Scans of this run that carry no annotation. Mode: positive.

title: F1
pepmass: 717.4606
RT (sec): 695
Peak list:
m=264.2707;h=100
m=417.2654;h=85
m=184.0737;h=73
m=282.2741;h=71
m=528.5076;h=71
m=715.5272;h=64
m=195.0021;h=62
m=435.2686;h=52
m=615.4208;h=46
m=639.3994;h=37
m=529.5190;h=37
m=335.1969;h=33
m=208.1354;h=33
m=321.2763;h=31
m=402.2666;h=30
m=547.5268;h=29
m=213.1568;h=29
m=278.1215;h=28
m=375.2015;h=28
m=586.4010;h=28
m=265.2752;h=28
m=201.1462;h=27
m=248.2385;h=27
m=414.3174;h=27
$$$$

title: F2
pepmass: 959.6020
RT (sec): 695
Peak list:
m=681.3381;h=100
m=682.3561;h=33
m=681.2703;h=32
m=208.1124;h=28
$$$$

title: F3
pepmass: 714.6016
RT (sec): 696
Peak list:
m=414.3008;h=100
m=339.2667;h=39
m=415.3047;h=19
m=215.1790;h=16
m=158.0827;h=13
m=95.0868;h=12
m=321.2557;h=12
m=229.1630;h=12
m=318.2061;h=12
m=201.1608;h=10
m=306.2815;h=9
m=243.1747;h=9
m=357.2793;h=9
m=229.1918;h=8
m=184.0720;h=8
m=212.1600;h=7
m=252.1580;h=7
m=243.2107;h=7
m=147.1210;h=6
m=135.1161;h=6
m=159.1121;h=6
m=340.2708;h=6
m=161.1271;h=6
m=198.1124;h=6
m=86.1013;h=6
m=546.5178;h=6
m=141.0643;h=5
m=414.2575;h=5
m=189.1596;h=5
m=322.2614;h=5
$$$$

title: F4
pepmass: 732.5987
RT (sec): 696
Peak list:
m=414.3017;h=100
m=552.4962;h=38
m=357.2816;h=35
m=415.3029;h=30
m=262.2533;h=23
m=280.2618;h=19
m=339.2706;h=17
m=201.1635;h=15
m=158.0803;h=14
m=215.1825;h=14
m=553.5021;h=13
m=358.2855;h=13
m=298.2668;h=12
m=340.2711;h=11
m=184.0724;h=10
m=212.1276;h=10
m=554.5034;h=9
m=534.4793;h=9
m=189.1634;h=8
m=281.2627;h=8
m=318.2046;h=7
m=263.2509;h=7
m=98.0619;h=7
m=135.1159;h=7
m=413.2873;h=7
m=321.2635;h=7
m=203.1814;h=7
m=229.1612;h=7
m=316.2840;h=6
m=729.5428;h=6
m=216.1801;h=6
m=175.1487;h=6
m=416.3125;h=6
m=119.0848;h=6
m=570.4955;h=6
m=247.1668;h=5
$$$$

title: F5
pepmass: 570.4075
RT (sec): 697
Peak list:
m=182.0494;h=100
m=250.1131;h=39
m=514.3219;h=32
m=196.0660;h=31
m=194.0495;h=26
m=502.3190;h=24
m=183.0529;h=10
m=515.3212;h=10
m=251.1156;h=9
m=503.3302;h=8
m=184.0449;h=5
m=284.2908;h=4
m=95.0877;h=3
m=283.2648;h=3
$$$$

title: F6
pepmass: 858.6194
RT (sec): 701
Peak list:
m=339.2878;h=100
m=262.2541;h=33
m=698.5155;h=33
m=422.3244;h=32
m=280.2603;h=23
m=340.2959;h=21
m=360.2281;h=17
m=404.3147;h=15
m=434.2675;h=15
m=680.4897;h=11
m=699.5128;h=8
m=341.2917;h=7
m=263.2550;h=6
m=698.4445;h=6
m=423.3206;h=5
m=281.2666;h=5
m=361.2357;h=5
m=689.4869;h=4
m=700.5182;h=4
m=520.3138;h=4
m=518.4778;h=3
m=135.1123;h=3
m=463.3586;h=3
m=209.0818;h=3
m=184.0720;h=3
$$$$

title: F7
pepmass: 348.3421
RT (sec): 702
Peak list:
m=112.0720;h=100
m=138.0904;h=72
m=86.0943;h=50
m=191.0002;h=50
m=320.3258;h=39
m=220.8622;h=38
$$$$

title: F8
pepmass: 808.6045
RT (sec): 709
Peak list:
m=313.2722;h=100
m=184.0724;h=65
m=238.2536;h=38
m=648.4995;h=36
m=398.3249;h=36
m=256.2618;h=34
m=314.2737;h=29
m=649.5021;h=15
m=336.2280;h=14
m=380.3134;h=13
m=399.3335;h=12
m=630.4801;h=11
m=146.9805;h=11
m=239.2412;h=10
m=257.2694;h=10
m=410.2713;h=9
m=337.2379;h=8
m=381.3265;h=7
m=392.2498;h=7
m=313.2256;h=6
m=395.3060;h=6
m=169.1189;h=6
m=528.3489;h=6
m=749.5084;h=5
m=240.2554;h=5
m=750.5066;h=5
m=661.0050;h=5
m=161.1318;h=5
$$$$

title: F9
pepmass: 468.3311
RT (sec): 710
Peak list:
m=450.2997;h=100
m=246.0759;h=37
m=451.3053;h=32
m=228.0654;h=24
m=452.3059;h=8
m=330.1780;h=6
m=109.0992;h=6
m=186.0567;h=6
m=229.0718;h=5
m=258.1095;h=4
m=123.0452;h=4
m=338.1912;h=4
m=255.0866;h=4
m=214.0821;h=4
m=234.0792;h=4
m=247.0479;h=4
m=424.2529;h=4
m=268.0937;h=4
m=121.0223;h=4
m=185.1271;h=3
m=269.1568;h=3
$$$$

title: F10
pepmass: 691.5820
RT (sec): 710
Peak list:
m=355.2615;h=100
m=522.5245;h=21
m=356.2693;h=15
m=236.2353;h=12
m=245.1542;h=8
m=227.1429;h=7
m=337.2522;h=7
m=409.2577;h=7
m=373.2728;h=7
m=213.1620;h=6
m=269.1377;h=6
m=159.1216;h=5
m=173.1271;h=5
m=261.1841;h=5
m=137.0535;h=5
m=259.1725;h=5
m=535.4932;h=4
m=357.2628;h=4
m=247.1701;h=4
m=246.0750;h=4
m=318.2795;h=4
m=125.1293;h=4
m=301.2065;h=4
m=689.4718;h=4
m=242.1848;h=4
m=246.1576;h=4
m=161.1241;h=4
m=201.0133;h=4
m=335.2204;h=4
$$$$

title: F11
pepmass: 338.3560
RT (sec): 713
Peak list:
m=135.1164;h=100
m=121.1002;h=90
m=107.0849;h=71
m=114.0902;h=65
m=100.0745;h=64
m=95.0847;h=64
m=97.0999;h=61
m=111.0791;h=61
m=109.1003;h=55
m=149.1321;h=54
m=296.3303;h=50
m=97.0640;h=48
m=125.0956;h=46
m=93.0694;h=42
m=139.1102;h=41
m=303.3039;h=39
m=111.1162;h=31
m=321.3146;h=30
m=128.1061;h=29
m=142.1226;h=28
m=163.1471;h=27
m=123.1158;h=25
m=177.1647;h=18
m=153.1257;h=18
m=191.1788;h=18
m=219.2109;h=16
m=81.0692;h=16
m=83.0844;h=16
m=282.2777;h=15
m=205.1919;h=14
m=86.0582;h=14
m=156.1382;h=14
m=181.1578;h=12
m=198.1852;h=12
m=100.1117;h=12
m=212.1999;h=12
$$$$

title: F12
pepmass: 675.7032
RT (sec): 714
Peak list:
m=338.3404;h=100
m=321.3157;h=28
m=339.3447;h=24
m=303.3040;h=20
m=184.0739;h=10
m=322.3180;h=8
m=135.1149;h=7
m=97.1001;h=5
m=121.1024;h=5
m=163.1467;h=4
m=240.2312;h=4
m=212.1985;h=4
m=177.1641;h=4
m=125.0963;h=4
m=170.1529;h=4
m=340.3447;h=4
m=109.1007;h=4
m=111.0795;h=4
m=149.1320;h=4
m=167.1443;h=4
m=268.2625;h=4
m=282.2797;h=4
m=156.1406;h=4
m=100.0746;h=4
m=304.3054;h=4
m=198.1873;h=3
m=226.2157;h=3
m=111.1155;h=3
m=95.0837;h=3
m=128.1051;h=3
m=114.0906;h=3
m=205.1938;h=3
$$$$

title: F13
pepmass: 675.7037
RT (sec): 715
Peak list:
m=338.3412;h=100
m=321.3150;h=32
m=339.3446;h=22
m=303.3040;h=20
m=135.1165;h=7
m=322.3188;h=7
m=149.1315;h=6
m=142.1211;h=5
m=184.0727;h=5
m=111.1159;h=5
m=163.1477;h=5
m=128.1071;h=5
m=97.1002;h=5
m=304.3074;h=4
m=114.0904;h=4
m=170.1537;h=4
m=226.2178;h=4
m=212.2013;h=4
m=109.1005;h=4
m=156.1380;h=4
m=268.2630;h=4
m=121.1007;h=4
m=139.1105;h=4
m=240.2314;h=3
m=177.1631;h=3
m=198.1843;h=3
$$$$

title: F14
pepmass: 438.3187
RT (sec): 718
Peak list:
m=420.2908;h=100
m=216.0649;h=66
m=421.2900;h=29
m=200.0720;h=27
m=198.0540;h=25
m=186.0548;h=21
m=188.0696;h=12
m=217.0716;h=12
m=240.0984;h=11
m=172.0766;h=10
m=296.1665;h=10
m=184.0716;h=10
m=204.0698;h=9
m=158.0554;h=8
m=201.0710;h=8
m=119.0870;h=7
m=213.0755;h=7
m=230.0761;h=7
m=242.1143;h=7
m=214.0887;h=6
m=322.1815;h=6
m=161.1297;h=6
m=81.0648;h=6
m=180.1259;h=5
m=229.8554;h=5
m=209.0829;h=5
$$$$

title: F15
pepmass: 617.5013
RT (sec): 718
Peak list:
m=335.2166;h=100
m=540.0015;h=76
m=477.9892;h=26
m=339.2492;h=25
m=336.2216;h=20
m=615.4600;h=19
m=415.9667;h=15
m=558.0063;h=15
m=337.2258;h=15
m=475.9953;h=12
m=317.2106;h=11
m=393.9623;h=10
m=413.9798;h=10
m=195.0993;h=10
m=147.1209;h=10
m=331.9479;h=9
m=338.2506;h=9
m=168.0121;h=9
m=247.9244;h=9
m=455.9839;h=9
m=349.9607;h=8
m=288.9284;h=7
m=614.4462;h=7
m=138.0592;h=7
$$$$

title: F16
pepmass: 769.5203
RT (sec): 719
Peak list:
m=362.3052;h=100
m=491.2622;h=33
m=519.2928;h=25
m=313.2709;h=21
m=363.3033;h=16
m=492.2633;h=11
m=184.0697;h=10
m=142.0856;h=9
m=173.1321;h=6
m=179.1067;h=5
m=135.1127;h=5
m=464.2843;h=5
m=520.3033;h=4
m=335.2578;h=4
m=128.0714;h=4
m=493.2686;h=4
$$$$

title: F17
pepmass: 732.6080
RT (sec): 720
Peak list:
m=414.3000;h=100
m=339.2684;h=38
m=415.3038;h=28
m=321.2592;h=16
m=215.1785;h=11
m=229.1573;h=11
m=158.0804;h=10
m=340.2700;h=9
m=201.1645;h=6
m=229.1934;h=6
m=184.0716;h=5
m=161.1319;h=5
m=304.1922;h=5
m=147.1169;h=5
m=243.2132;h=5
m=187.1463;h=5
m=211.1478;h=4
m=199.1492;h=4
m=416.3016;h=4
m=252.1561;h=4
m=231.1769;h=3
m=266.1750;h=3
m=311.2717;h=3
m=189.1262;h=3
$$$$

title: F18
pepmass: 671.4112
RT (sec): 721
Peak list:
m=308.2945;h=100
m=286.0297;h=24
m=309.2983;h=23
m=346.0828;h=19
m=318.0544;h=18
m=364.0982;h=11
m=184.0722;h=11
m=669.4640;h=10
m=194.9972;h=7
m=366.0927;h=7
m=320.0537;h=6
m=279.2204;h=6
m=355.2610;h=5
m=310.3214;h=5
m=371.2636;h=5
m=380.2351;h=5
$$$$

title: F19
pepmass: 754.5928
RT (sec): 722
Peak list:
m=184.0756;h=100
m=454.2930;h=95
m=679.5267;h=38
m=751.5394;h=33
m=751.4922;h=33
m=752.4792;h=28
m=680.4976;h=27
m=618.4548;h=26
m=357.1937;h=26
m=736.5446;h=25
m=737.5543;h=24
m=311.1570;h=20
m=456.3017;h=20
$$$$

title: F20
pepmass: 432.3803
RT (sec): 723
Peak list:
m=191.1075;h=100
m=151.0757;h=24
m=164.0824;h=18
m=192.1118;h=12
m=189.0909;h=11
m=152.0823;h=10
m=177.0886;h=6
m=165.0865;h=5
m=205.1242;h=4
m=163.1101;h=4
m=135.0805;h=4
m=190.0934;h=4
$$$$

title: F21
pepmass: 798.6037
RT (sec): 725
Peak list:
m=362.3048;h=100
m=538.5179;h=43
m=184.0742;h=29
m=539.5209;h=22
m=363.3096;h=19
m=339.2884;h=14
m=337.2711;h=9
m=364.3156;h=6
m=217.1206;h=6
m=142.0913;h=6
m=338.2834;h=4
m=380.3225;h=4
m=304.2588;h=4
m=121.1063;h=4
m=144.0943;h=4
m=326.3056;h=4
m=520.5150;h=3
m=460.2906;h=3
m=438.2568;h=3
m=312.2997;h=3
$$$$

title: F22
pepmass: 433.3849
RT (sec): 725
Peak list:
m=191.1063;h=100
m=151.0753;h=39
m=164.0835;h=26
m=189.0914;h=16
m=192.1099;h=15
m=152.0798;h=9
m=177.0912;h=9
m=205.1230;h=7
m=165.0873;h=5
m=135.0805;h=5
m=203.1094;h=4
m=295.3032;h=3
m=176.0852;h=3
m=190.0970;h=3
$$$$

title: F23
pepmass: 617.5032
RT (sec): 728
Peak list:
m=540.0014;h=100
m=335.2164;h=80
m=339.2485;h=74
m=477.9839;h=42
m=336.2250;h=39
m=455.9864;h=28
m=475.9961;h=26
m=558.0292;h=19
m=340.2566;h=19
m=393.9809;h=17
m=413.9728;h=17
m=415.9768;h=16
m=599.4563;h=14
m=457.9770;h=12
m=245.9342;h=12
m=393.9621;h=12
m=333.1661;h=11
m=331.9587;h=11
m=351.9625;h=10
m=247.9312;h=10
m=269.9402;h=10
m=494.0095;h=10
m=311.9507;h=9
m=213.9208;h=8
m=557.9504;h=8
m=289.9481;h=8
m=395.9529;h=8
$$$$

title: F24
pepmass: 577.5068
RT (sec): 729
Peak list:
m=277.2180;h=100
m=295.2285;h=40
m=147.1178;h=35
m=265.2515;h=32
m=121.1013;h=32
m=135.1156;h=29
m=149.1320;h=29
m=165.1267;h=29
m=249.2233;h=24
m=109.1021;h=24
m=278.2193;h=22
m=133.0990;h=21
m=95.0868;h=20
m=161.1309;h=20
m=175.1507;h=19
m=177.1273;h=18
m=107.0834;h=17
m=91.0546;h=16
m=123.1172;h=16
m=153.1259;h=15
m=125.0960;h=14
m=259.2054;h=13
m=231.2102;h=13
m=97.1016;h=13
m=195.1372;h=12
m=207.1378;h=12
m=296.2308;h=12
m=151.1094;h=12
m=175.1132;h=11
m=93.0694;h=10
m=123.0804;h=10
m=163.1079;h=10
m=129.0736;h=10
m=247.2367;h=9
m=159.1148;h=9
m=179.1407;h=9
$$$$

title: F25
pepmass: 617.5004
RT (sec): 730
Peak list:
m=335.2227;h=100
m=339.2527;h=82
m=540.0043;h=80
m=558.0258;h=36
m=475.9908;h=28
m=336.2201;h=25
m=478.0015;h=15
m=455.9825;h=15
m=393.9708;h=14
m=317.2026;h=13
m=269.9331;h=13
m=340.2515;h=12
m=599.4587;h=12
m=329.9621;h=12
m=415.9825;h=12
m=615.4964;h=11
m=288.9304;h=10
m=337.2383;h=10
m=289.9436;h=9
m=290.9407;h=9
m=167.9967;h=9
m=291.9981;h=9
m=300.2482;h=9
m=339.2099;h=8
m=213.1644;h=8
m=292.9169;h=8
m=414.9731;h=8
m=309.9603;h=8
m=231.9131;h=7
$$$$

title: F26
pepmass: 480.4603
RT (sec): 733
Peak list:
m=208.2071;h=100
m=196.2068;h=24
m=226.2166;h=22
m=209.2066;h=12
m=147.1164;h=5
m=163.0523;h=5
m=197.2108;h=5
m=107.0902;h=4
m=228.2299;h=4
$$$$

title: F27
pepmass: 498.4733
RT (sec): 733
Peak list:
m=208.2057;h=100
m=196.2060;h=23
m=209.2102;h=14
m=226.2160;h=12
m=227.2218;h=3
$$$$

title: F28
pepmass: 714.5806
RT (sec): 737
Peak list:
m=262.2527;h=100
m=263.2555;h=22
m=280.2639;h=13
m=250.2511;h=11
m=516.4812;h=10
m=534.4960;h=7
m=517.4818;h=5
m=272.2579;h=5
m=264.2683;h=4
m=504.4798;h=4
m=233.2273;h=3
$$$$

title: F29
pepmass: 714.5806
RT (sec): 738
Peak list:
m=262.2530;h=100
m=263.2561;h=20
m=516.4785;h=14
m=280.2632;h=11
m=250.2525;h=10
m=534.4857;h=8
m=272.2584;h=6
m=517.4805;h=5
m=245.2260;h=4
m=518.4921;h=4
m=233.2266;h=4
m=535.4908;h=4
m=504.4785;h=4
$$$$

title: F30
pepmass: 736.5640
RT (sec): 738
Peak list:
m=282.2800;h=100
m=554.5076;h=86
m=342.2777;h=78
m=482.3123;h=76
m=264.2697;h=68
m=184.0738;h=66
m=572.5237;h=65
m=734.5303;h=55
m=320.2525;h=55
m=300.2877;h=50
m=555.5179;h=44
m=203.0436;h=41
m=483.3239;h=37
$$$$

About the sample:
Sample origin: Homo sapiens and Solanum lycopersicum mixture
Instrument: maXis
Preparation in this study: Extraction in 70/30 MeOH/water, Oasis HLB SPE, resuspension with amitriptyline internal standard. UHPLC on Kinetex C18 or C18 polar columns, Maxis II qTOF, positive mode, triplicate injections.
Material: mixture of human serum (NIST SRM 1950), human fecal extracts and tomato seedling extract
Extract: 70/30 methanol/water, SPE Oasis HLB
Serum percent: 25
Dataset: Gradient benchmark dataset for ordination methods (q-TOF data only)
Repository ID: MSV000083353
